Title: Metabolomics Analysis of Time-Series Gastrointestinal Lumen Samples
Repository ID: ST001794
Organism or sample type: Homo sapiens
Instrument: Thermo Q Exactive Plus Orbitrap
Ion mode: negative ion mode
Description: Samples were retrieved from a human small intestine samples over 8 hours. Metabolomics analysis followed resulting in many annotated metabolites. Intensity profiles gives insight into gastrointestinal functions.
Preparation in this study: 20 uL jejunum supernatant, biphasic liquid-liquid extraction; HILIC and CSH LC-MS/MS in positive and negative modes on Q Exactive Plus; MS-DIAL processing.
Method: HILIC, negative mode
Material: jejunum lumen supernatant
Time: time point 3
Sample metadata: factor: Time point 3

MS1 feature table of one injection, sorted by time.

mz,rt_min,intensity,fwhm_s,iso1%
204.931,2.28,8.9e4,11,-
247.891,2.29,1.1e5,7,-
248.921,2.30,5.1e5,11,-
101.932,2.30,3.2e5,5,-
116.927,2.30,2.9e5,2,-
89.023,2.31,3.3e5,4,-
197.067,2.31,1.3e5,4,-
288.057,2.31,1.1e5,4,7
214.879,2.31,1.8e5,10,-
382.160,2.32,8.3e4,7,-
89.023,2.32,3.1e5,1,-
65.013,2.32,2.5e5,3,-
134.893,2.33,5.4e5,2,-
101.932,2.33,3.3e5,3,-
112.984,2.33,2.8e5,7,-
155.864,2.33,1.4e5,27,-
319.165,2.33,1.1e5,6,19
126.054,2.34,1.6e5,2,-
116.927,2.35,3.5e5,1,-
126.054,2.35,1.8e5,1,-
116.919,2.35,1.4e5,6,-
84.007,2.35,1.0e5,5,-
187.859,2.36,1.0e5,4,-
204.980,2.37,9.6e4,11,-
116.927,2.38,3.8e5,3,-
126.054,2.38,2.2e5,3,7
117.054,2.38,1.8e5,12,-
479.007,2.38,8.8e4,5,23
377.068,2.38,3.9e5,5,18
132.866,2.38,3.6e5,14,-
228.008,2.38,3.0e5,6,19
258.019,2.38,2.6e5,10,-
98.937,2.38,1.4e5,1,-
116.919,2.38,1.4e5,2,-
502.083,2.38,9.2e4,5,30
413.162,2.38,8.2e4,4,26
112.984,2.40,3.6e5,4,-
98.937,2.41,1.4e5,1,-
116.927,2.42,4.3e5,2,-
375.118,2.42,4.0e5,9,19
112.984,2.43,3.8e5,5,-
116.919,2.43,1.9e5,2,-
211.046,2.43,1.2e5,4,-
117.054,2.43,1.7e5,4,-
393.263,2.43,1.6e5,6,27
99.924,2.43,9.1e4,4,-
127.038,2.44,8.2e4,5,-
101.932,2.45,3.2e5,7,-
116.927,2.45,4.3e5,2,-
84.007,2.45,1.7e5,6,-
171.011,2.46,1.5e5,5,-
313.118,2.46,1.6e5,7,16
140.984,2.46,1.0e5,33,-
116.919,2.47,1.8e5,4,-
116.927,2.48,4.0e5,2,-
101.932,2.48,3.3e5,4,-
161.044,2.51,1.2e5,6,4
266.017,2.51,1.0e5,7,28
98.937,2.51,1.4e5,1,-
168.143,2.51,1.2e5,8,13
108.020,2.52,1.6e5,1,-
116.927,2.52,3.6e5,1,-
84.007,2.52,1.7e5,2,-
116.919,2.52,1.6e5,2,-
123.043,2.53,1.2e5,1,-
158.081,2.53,6.0e5,10,-
89.023,2.53,3.9e5,5,-
468.287,2.54,3.2e5,7,26
101.932,2.54,3.1e5,1,-
197.806,2.54,2.9e5,33,-
129.054,2.54,2.5e5,5,-
153.867,2.54,1.4e5,2,-
199.804,2.54,1.4e5,34,-
145.049,2.54,8.9e4,6,-
108.077,2.54,7.4e4,6,-
108.020,2.55,3.0e5,4,-
65.013,2.55,2.9e5,29,-
195.809,2.55,2.4e5,33,-
123.043,2.55,1.6e5,2,-
85.003,2.55,7.8e4,3,-
167.033,2.55,3.0e5,5,10
98.937,2.57,1.3e5,4,-
112.984,2.57,3.8e5,4,-
61.987,2.58,3.6e5,1,-
116.919,2.58,1.7e5,3,-
134.893,2.58,1.7e5,7,-
132.866,2.59,3.9e5,10,-
112.984,2.59,3.9e5,1,-
101.932,2.59,3.4e5,2,-
206.081,2.59,1.2e5,6,12
166.131,2.59,9.3e4,5,-
407.279,2.59,8.1e4,5,-
112.984,2.60,3.8e5,1,-
232.975,2.61,1.9e5,5,-
134.893,2.61,1.7e5,2,-
116.927,2.61,4.5e5,3,-
89.023,2.62,4.1e5,3,-
112.984,2.63,3.9e5,4,-
219.050,2.63,1.8e5,5,10
116.919,2.63,1.7e5,3,-
